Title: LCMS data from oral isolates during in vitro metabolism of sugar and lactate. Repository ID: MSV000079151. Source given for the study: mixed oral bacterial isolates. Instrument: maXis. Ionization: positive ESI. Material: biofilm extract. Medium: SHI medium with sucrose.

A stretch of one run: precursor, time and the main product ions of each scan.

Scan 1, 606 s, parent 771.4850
peak_mz,height
137.106,16
219.945,14
264.274,21
271.972,14
322.194,13
392.931,13
568.028,12
719.379,13
768.553,12
771.488,100

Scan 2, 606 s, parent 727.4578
peak_mz,height
119.057,11
146.983,9
158.057,10
568.948,12
601.325,9
623.242,9
723.849,9
725.510,10
725.551,12
727.458,100

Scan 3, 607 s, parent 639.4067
peak_mz,height
211.149,12
367.012,11
374.864,14
391.986,12
415.254,11
452.346,16
541.270,13
627.388,10
636.455,13
639.404,100

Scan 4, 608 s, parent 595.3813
peak_mz,height
116.881,16
142.951,11
187.089,13
197.057,11
255.790,10
317.002,11
432.177,11
451.357,23
455.374,13
595.384,100

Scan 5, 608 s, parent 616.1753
peak_mz,height
177.113,15
291.234,13
359.239,11
415.971,17
539.997,14
556.166,13
557.160,52
558.163,25
614.180,16
616.175,100

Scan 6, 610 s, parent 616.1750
peak_mz,height
147.080,19
175.136,11
177.113,13
247.208,13
498.148,12
557.164,71
558.171,27
581.227,11
614.190,14
616.180,100

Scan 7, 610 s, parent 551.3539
peak_mz,height
155.069,10
174.096,13
185.081,10
199.092,23
264.274,9
272.165,13
287.157,11
425.213,16
517.393,11
551.352,100

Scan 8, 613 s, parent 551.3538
peak_mz,height
119.087,5
183.101,6
222.147,6
273.002,6
309.162,6
443.729,6
465.248,8
466.257,6
547.025,5
551.356,100

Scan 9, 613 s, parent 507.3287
peak_mz,height
111.075,8
155.064,7
171.062,6
319.036,7
389.365,6
421.219,11
449.324,7
451.381,7
469.937,7
507.328,100

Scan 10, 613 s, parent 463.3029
peak_mz,height
151.000,11
171.070,9
188.875,12
199.091,11
299.284,10
305.263,10
337.164,10
338.168,9
398.233,10
463.302,100

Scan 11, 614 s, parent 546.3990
peak_mz,height
121.066,27
133.088,27
211.132,22
221.140,18
247.206,30
403.230,40
464.056,18
529.370,100
530.371,30
546.399,95

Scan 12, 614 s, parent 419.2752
peak_mz,height
180.024,11
184.910,10
197.057,10
209.106,9
228.043,9
251.052,11
293.138,13
333.161,15
395.078,10
419.278,100

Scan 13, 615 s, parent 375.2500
peak_mz,height
152.045,10
189.160,10
211.930,11
257.101,9
313.807,9
347.143,9
365.973,9
369.385,7
373.221,8
375.249,100

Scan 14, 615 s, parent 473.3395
peak_mz,height
95.084,7
118.083,8
176.132,8
219.014,7
225.095,7
246.138,9
329.167,7
358.313,8
432.239,7
473.339,100

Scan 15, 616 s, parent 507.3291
peak_mz,height
95.090,3
105.068,4
127.034,6
155.068,5
201.073,3
205.010,3
234.174,4
381.186,4
429.022,4
507.330,100

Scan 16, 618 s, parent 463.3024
peak_mz,height
119.089,3
127.034,4
149.045,3
156.071,6
172.168,3
199.095,4
243.122,3
377.188,5
446.245,3
463.302,100

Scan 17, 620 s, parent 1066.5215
peak_mz,height
504.529,3
557.154,6
614.183,12
616.176,100
617.177,56
617.337,4
618.184,18
621.209,3
634.175,4
636.186,3

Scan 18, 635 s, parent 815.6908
peak_mz,height
167.120,10
184.073,100
185.085,9
197.129,10
282.059,9
282.965,9
366.300,18
368.300,9
813.672,9
815.694,15

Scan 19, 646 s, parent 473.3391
peak_mz,height
121.064,8
146.065,6
181.079,6
181.925,5
269.013,6
374.795,6
400.270,6
401.791,6
433.236,7
473.336,100

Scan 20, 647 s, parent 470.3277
peak_mz,height
157.064,34
181.105,34
187.073,64
201.090,32
213.089,51
256.260,31
329.034,32
380.807,37
451.358,100
452.357,50

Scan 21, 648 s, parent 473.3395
peak_mz,height
108.869,7
135.079,5
256.279,7
262.178,7
336.095,6
342.065,7
406.282,7
421.157,7
431.148,6
473.340,100

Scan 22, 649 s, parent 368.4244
peak_mz,height
124.085,8
233.226,10
251.049,10
285.011,11
292.191,10
293.140,10
309.200,8
328.183,9
366.136,10
368.426,100

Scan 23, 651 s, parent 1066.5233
peak_mz,height
291.960,2
479.822,3
517.281,2
546.997,3
614.180,12
615.181,8
616.174,100
616.813,2
617.180,45
618.180,10

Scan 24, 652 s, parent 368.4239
peak_mz,height
116.117,15
149.129,15
229.923,13
275.151,11
297.173,12
309.120,11
366.045,14
366.262,11
366.346,11
368.422,100

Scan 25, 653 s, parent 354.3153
peak_mz,height
98.985,11
123.125,11
138.843,11
147.020,13
184.073,100
185.073,11
231.149,14
264.268,52
266.268,11
295.281,20

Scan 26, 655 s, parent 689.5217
peak_mz,height
83.060,11
123.037,9
184.072,100
187.076,10
201.127,10
264.265,12
362.350,9
549.480,17
550.487,12
689.517,12

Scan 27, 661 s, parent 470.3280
peak_mz,height
187.087,49
194.939,49
199.995,52
241.198,52
251.150,56
326.331,48
369.125,47
440.962,51
451.353,100
452.353,64

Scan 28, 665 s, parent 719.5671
peak_mz,height
124.999,15
146.982,17
184.074,100
185.080,10
263.164,10
268.743,10
273.078,10
295.144,10
575.501,22
717.536,11

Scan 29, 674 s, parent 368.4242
peak_mz,height
114.125,6
129.063,6
159.969,6
193.189,7
269.039,6
305.193,8
324.324,12
343.788,7
366.140,9
368.427,100

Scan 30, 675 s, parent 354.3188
peak_mz,height
124.998,15
130.072,10
183.082,10
184.072,100
205.098,10
264.268,68
265.271,14
331.301,10
335.292,26
343.283,14

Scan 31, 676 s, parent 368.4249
peak_mz,height
186.998,7
238.888,7
324.322,9
325.334,8
336.978,7
343.261,8
353.316,6
353.853,7
366.152,6
368.422,100

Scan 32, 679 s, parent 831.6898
peak_mz,height
184.072,100
185.076,13
198.065,9
256.001,10
299.068,10
327.964,10
359.029,24
452.228,10
829.007,10
831.682,19

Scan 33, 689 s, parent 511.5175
peak_mz,height
172.134,8
181.063,8
187.073,10
227.110,13
245.079,7
253.025,7
256.263,100
257.265,22
451.354,13
473.341,32

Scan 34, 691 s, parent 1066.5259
peak_mz,height
568.658,3
600.238,3
611.349,3
614.182,6
615.529,3
616.022,3
616.175,100
617.177,48
618.174,14
619.183,4

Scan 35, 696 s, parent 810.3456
peak_mz,height
144.814,13
155.089,15
184.072,100
238.109,13
239.094,11
266.888,11
359.262,11
370.765,13
741.984,11
771.148,11

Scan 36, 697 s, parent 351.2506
peak_mz,height
164.960,6
184.073,100
185.074,9
230.167,6
264.268,15
265.270,10
331.304,12
342.264,8
343.792,6
351.249,12

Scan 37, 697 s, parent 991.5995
peak_mz,height
342.007,19
472.846,20
507.282,37
525.360,19
541.251,100
542.250,51
543.250,39
544.248,18
546.300,26
560.266,23

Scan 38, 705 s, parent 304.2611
peak_mz,height
201.081,7
207.179,5
245.147,7
253.006,7
255.224,9
256.750,7
259.241,8
263.160,12
265.070,6
304.261,100

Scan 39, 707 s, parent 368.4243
peak_mz,height
148.121,5
153.083,4
179.816,5
198.060,4
201.157,4
205.192,4
245.194,4
262.149,4
324.333,6
368.425,100

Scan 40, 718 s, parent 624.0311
peak_mz,height
331.951,3
393.971,6
413.975,4
455.989,3
475.992,7
477.990,7
540.003,14
541.001,3
558.015,6
622.028,100

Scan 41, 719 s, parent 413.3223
peak_mz,height
144.083,20
162.950,12
191.108,16
195.931,11
267.720,13
382.343,17
411.093,12
411.170,15
411.242,12
413.326,100

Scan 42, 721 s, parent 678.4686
peak_mz,height
158.084,15
184.075,100
185.080,13
226.099,12
414.692,12
464.356,13
474.997,14
500.461,12
635.610,13
678.472,36

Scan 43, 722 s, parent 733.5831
peak_mz,height
121.869,12
125.001,11
184.074,100
283.145,14
284.200,12
339.731,13
451.184,11
522.257,11
730.589,17
733.581,32

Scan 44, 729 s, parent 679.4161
peak_mz,height
184.075,32
215.064,13
311.129,15
355.151,17
455.298,13
664.640,13
676.112,17
677.405,29
677.561,16
679.414,100

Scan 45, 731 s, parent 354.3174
peak_mz,height
125.001,16
184.073,100
185.076,15
264.268,85
265.271,26
266.274,18
313.298,17
314.300,15
331.303,39
352.250,12

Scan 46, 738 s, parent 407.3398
peak_mz,height
148.114,12
159.055,14
182.082,17
184.073,32
184.989,16
254.998,14
272.940,14
322.272,13
369.353,12
407.341,100

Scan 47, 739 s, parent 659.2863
peak_mz,height
243.113,6
339.160,6
339.283,7
391.163,8
527.189,5
582.251,6
616.169,26
638.306,14
639.300,10
659.284,100

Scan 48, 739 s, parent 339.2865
peak_mz,height
125.001,12
129.069,12
163.148,11
166.950,12
171.082,12
180.082,14
222.123,12
229.209,11
245.948,17
339.286,100

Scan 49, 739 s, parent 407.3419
peak_mz,height
161.132,15
182.084,11
184.081,9
239.060,9
277.308,10
324.180,8
342.006,9
356.096,9
385.149,16
407.342,100

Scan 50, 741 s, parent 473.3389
peak_mz,height
89.065,13
153.000,13
189.110,13
215.084,14
251.044,34
313.173,13
364.191,13
419.235,15
470.368,12
473.339,100

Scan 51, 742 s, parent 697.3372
peak_mz,height
125.003,8
184.072,100
185.078,9
311.055,10
559.507,10
581.239,15
637.301,20
638.312,12
659.285,46
660.286,15

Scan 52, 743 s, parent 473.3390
peak_mz,height
137.006,11
144.066,11
159.105,11
251.046,11
252.054,14
283.038,12
363.077,10
415.311,10
419.232,15
473.338,100

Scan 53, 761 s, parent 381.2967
peak_mz,height
105.071,16
137.134,10
237.213,9
245.231,14
297.145,9
314.254,8
339.182,8
342.179,9
365.288,9
381.295,100

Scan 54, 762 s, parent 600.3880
peak_mz,height
136.061,100
137.059,15
137.120,13
225.065,10
229.055,10
447.304,13
465.344,14
553.421,10
597.411,10
600.387,24

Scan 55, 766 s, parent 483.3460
peak_mz,height
115.057,8
188.076,5
201.054,100
201.098,6
202.058,8
241.127,6
423.314,7
450.355,7
463.328,6
483.345,22

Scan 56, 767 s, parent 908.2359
peak_mz,height
297.081,31
299.060,47
355.068,100
357.068,33
359.028,34
360.028,33
371.103,77
372.101,40
429.084,45
445.115,58

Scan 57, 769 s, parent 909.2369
peak_mz,height
223.064,30
281.053,31
285.007,40
299.061,51
355.069,73
359.026,33
371.102,100
372.106,31
445.119,37
446.124,32

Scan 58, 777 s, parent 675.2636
peak_mz,height
184.072,43
264.264,38
336.226,27
337.269,43
339.289,100
340.292,32
407.138,32
462.293,31
533.483,37
675.257,34

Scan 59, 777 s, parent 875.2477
peak_mz,height
149.044,23
184.073,24
239.095,31
285.008,23
299.062,62
355.068,100
356.072,33
357.070,21
415.037,20
503.109,21

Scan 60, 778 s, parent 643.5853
peak_mz,height
121.016,19
137.010,23
139.010,17
153.003,27
155.016,26
216.088,18
227.161,17
308.188,21
503.481,33
643.581,100

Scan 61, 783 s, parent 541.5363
peak_mz,height
254.285,41
256.266,64
284.295,81
285.300,73
522.523,84
523.520,49
538.516,99
539.371,72
539.519,92
541.537,100

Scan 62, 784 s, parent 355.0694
peak_mz,height
124.999,26
184.074,100
185.075,13
264.268,28
265.270,13
295.281,12
313.296,14
331.299,12
332.306,15
353.298,13

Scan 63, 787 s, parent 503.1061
peak_mz,height
99.044,19
104.110,18
147.121,17
165.144,17
173.060,30
201.054,100
299.060,22
386.351,19
387.342,21
500.395,17

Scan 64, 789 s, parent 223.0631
peak_mz,height
55.006,40
133.012,32
156.991,31
178.960,29
190.998,66
196.969,50
207.032,100
208.032,50
209.011,77
223.062,48

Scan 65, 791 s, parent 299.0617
peak_mz,height
133.871,17
161.140,12
213.138,15
219.173,12
242.286,13
269.982,15
282.051,13
283.032,16
284.030,14
299.061,100

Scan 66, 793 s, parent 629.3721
peak_mz,height
72.028,10
160.072,11
175.094,12
266.195,17
337.269,15
450.336,12
575.504,12
609.403,15
626.509,12
629.372,100

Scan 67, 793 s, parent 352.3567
peak_mz,height
124.999,15
184.073,100
185.079,7
186.079,5
221.063,5
264.267,40
265.266,11
331.306,12
344.296,5
352.356,74

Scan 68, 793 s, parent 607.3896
peak_mz,height
327.077,44
383.141,72
384.141,23
439.205,70
440.203,30
495.264,65
551.323,65
592.501,26
605.468,18
607.388,100

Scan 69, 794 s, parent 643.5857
peak_mz,height
95.083,15
121.013,56
137.008,31
153.003,27
155.017,28
171.015,19
172.015,11
173.011,22
199.118,13
643.585,100

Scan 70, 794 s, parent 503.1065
peak_mz,height
155.049,16
171.045,16
201.053,100
202.059,35
250.249,13
260.022,16
264.266,15
284.287,14
355.065,26
501.385,16

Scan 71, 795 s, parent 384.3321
peak_mz,height
159.113,11
244.127,7
245.222,6
264.263,6
267.271,6
297.961,6
324.293,6
339.222,7
342.301,7
384.330,100

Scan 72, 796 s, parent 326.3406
peak_mz,height
91.116,14
130.126,16
214.056,16
228.893,15
230.827,14
261.894,17
262.892,15
267.057,13
284.292,43
326.342,100

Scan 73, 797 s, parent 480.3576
peak_mz,height
201.053,24
209.060,7
223.075,100
224.079,16
225.091,23
226.096,7
251.106,9
447.329,10
448.331,30
449.339,14

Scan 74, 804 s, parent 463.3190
peak_mz,height
133.029,38
151.148,40
159.042,57
173.060,48
187.075,63
239.105,44
405.312,39
437.343,38
447.326,39
449.340,100

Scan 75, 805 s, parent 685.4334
peak_mz,height
184.074,17
235.118,8
285.011,5
345.278,5
421.209,5
447.396,6
547.514,8
548.508,8
665.457,8
685.432,100

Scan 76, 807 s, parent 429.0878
peak_mz,height
117.957,66
159.115,86
172.126,67
180.977,63
216.959,63
289.208,82
361.038,63
367.335,100
385.835,66
427.336,75

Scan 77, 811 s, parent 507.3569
peak_mz,height
183.213,23
251.105,21
254.250,27
265.196,20
282.280,26
419.300,26
430.295,21
448.301,21
466.324,26
507.358,100

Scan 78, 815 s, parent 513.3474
peak_mz,height
257.211,56
283.262,23
289.098,36
345.161,38
346.166,23
401.224,99
457.284,82
458.286,32
495.434,24
513.345,100

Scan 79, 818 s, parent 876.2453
peak_mz,height
149.048,31
285.014,33
299.058,71
341.022,52
355.070,100
356.070,47
373.078,31
429.085,32
503.111,48
876.252,33

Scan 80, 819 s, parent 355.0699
peak_mz,height
125.000,55
130.121,22
158.154,24
184.072,100
185.073,35
257.266,30
264.270,95
282.278,37
284.290,92
352.351,34

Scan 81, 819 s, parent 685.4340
peak_mz,height
147.073,3
184.071,5
223.067,4
289.157,3
355.064,4
359.022,7
445.123,3
496.247,3
586.438,3
685.431,100

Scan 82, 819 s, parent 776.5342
peak_mz,height
184.071,18
439.201,21
495.260,63
496.267,23
497.268,16
551.330,41
552.334,23
663.451,100
664.455,36
665.453,20

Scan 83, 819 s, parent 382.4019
peak_mz,height
102.104,9
157.146,10
159.118,11
181.092,11
213.039,9
214.260,9
229.200,9
297.865,11
337.978,9
382.402,100

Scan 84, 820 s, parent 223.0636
peak_mz,height
133.012,46
139.925,41
161.974,38
169.034,45
190.999,57
192.003,54
207.029,75
209.012,100
210.016,72
211.009,37

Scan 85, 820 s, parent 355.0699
peak_mz,height
102.096,29
116.110,32
125.000,54
132.996,35
144.140,28
184.073,100
185.079,57
264.265,98
284.293,90
353.355,29

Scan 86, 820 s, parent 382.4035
peak_mz,height
104.112,13
105.972,11
113.131,11
132.102,14
139.110,12
144.140,14
207.213,13
343.290,12
353.198,12
382.404,100

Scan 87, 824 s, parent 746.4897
peak_mz,height
439.203,18
440.208,11
495.266,79
496.268,33
551.327,40
552.328,19
607.393,15
663.452,100
664.455,51
665.458,11

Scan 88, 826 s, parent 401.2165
peak_mz,height
147.114,26
191.143,18
262.049,43
271.112,16
352.680,100
353.178,63
353.677,71
361.185,16
361.690,19
389.713,32

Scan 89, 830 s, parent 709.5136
peak_mz,height
184.074,100
185.076,31
193.145,11
203.071,12
495.265,20
663.455,21
664.471,15
707.588,14
709.511,18
709.524,16

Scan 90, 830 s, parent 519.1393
peak_mz,height
149.045,26
207.027,40
223.065,77
225.041,96
226.037,26
265.012,30
281.050,72
299.062,100
300.062,32
416.048,20

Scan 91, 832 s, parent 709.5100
peak_mz,height
184.072,100
185.081,14
186.076,12
439.206,11
495.267,19
504.275,10
551.329,11
648.443,11
705.587,12
706.574,22

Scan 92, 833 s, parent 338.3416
peak_mz,height
116.973,18
127.110,17
143.087,15
184.073,15
261.268,14
275.062,17
297.152,16
299.067,14
316.025,18
338.340,100

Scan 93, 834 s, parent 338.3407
peak_mz,height
108.084,37
114.095,37
117.093,36
155.183,45
167.145,39
210.064,41
219.173,34
242.140,36
321.319,69
338.344,100

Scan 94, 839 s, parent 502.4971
peak_mz,height
151.146,13
155.082,16
255.116,15
264.268,100
265.268,30
267.008,13
272.073,14
281.045,13
347.194,13
466.538,16

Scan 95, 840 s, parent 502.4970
peak_mz,height
102.003,10
109.108,12
196.000,10
217.100,10
224.085,11
264.268,100
265.268,13
299.062,19
399.856,11
502.496,13

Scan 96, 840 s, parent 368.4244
peak_mz,height
131.069,4
149.134,3
207.244,4
268.976,4
285.010,7
349.345,5
350.361,3
355.065,16
366.369,5
368.424,100

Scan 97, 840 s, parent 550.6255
peak_mz,height
264.268,14
266.282,13
267.938,10
270.278,11
286.237,10
430.187,10
441.466,10
449.334,16
536.535,23
550.626,100

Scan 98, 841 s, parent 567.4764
peak_mz,height
252.267,20
264.268,100
265.272,31
282.279,29
310.311,14
311.310,12
548.540,43
549.541,17
565.565,24
567.477,14

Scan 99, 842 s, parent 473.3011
peak_mz,height
115.962,14
267.005,16
285.004,14
307.117,16
312.041,13
458.382,13
470.373,19
471.350,15
471.385,13
473.303,100

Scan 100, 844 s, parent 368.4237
peak_mz,height
147.120,3
198.180,3
266.998,4
268.980,3
281.060,3
285.006,7
355.069,11
366.290,4
366.380,5
368.425,100

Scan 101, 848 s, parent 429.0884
peak_mz,height
149.044,68
150.070,48
165.089,100
166.093,59
185.116,63
187.120,55
360.041,42
371.189,42
379.837,46
389.310,46

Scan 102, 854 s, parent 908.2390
peak_mz,height
223.063,51
225.044,41
281.054,31
299.061,91
355.068,93
356.066,67
359.028,100
371.100,44
445.121,58
908.236,53

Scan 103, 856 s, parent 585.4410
peak_mz,height
361.190,28
417.258,37
418.256,39
449.335,22
473.311,57
474.323,28
529.381,28
529.449,21
530.386,29
585.439,100

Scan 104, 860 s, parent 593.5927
peak_mz,height
223.062,37
262.254,100
299.061,61
310.310,66
313.275,98
355.071,83
574.555,58
575.498,43
575.551,42
593.595,56

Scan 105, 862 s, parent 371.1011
peak_mz,height
268.977,16
281.054,11
285.010,39
286.011,13
287.008,12
355.069,78
356.068,46
357.062,20
368.425,100
369.426,56
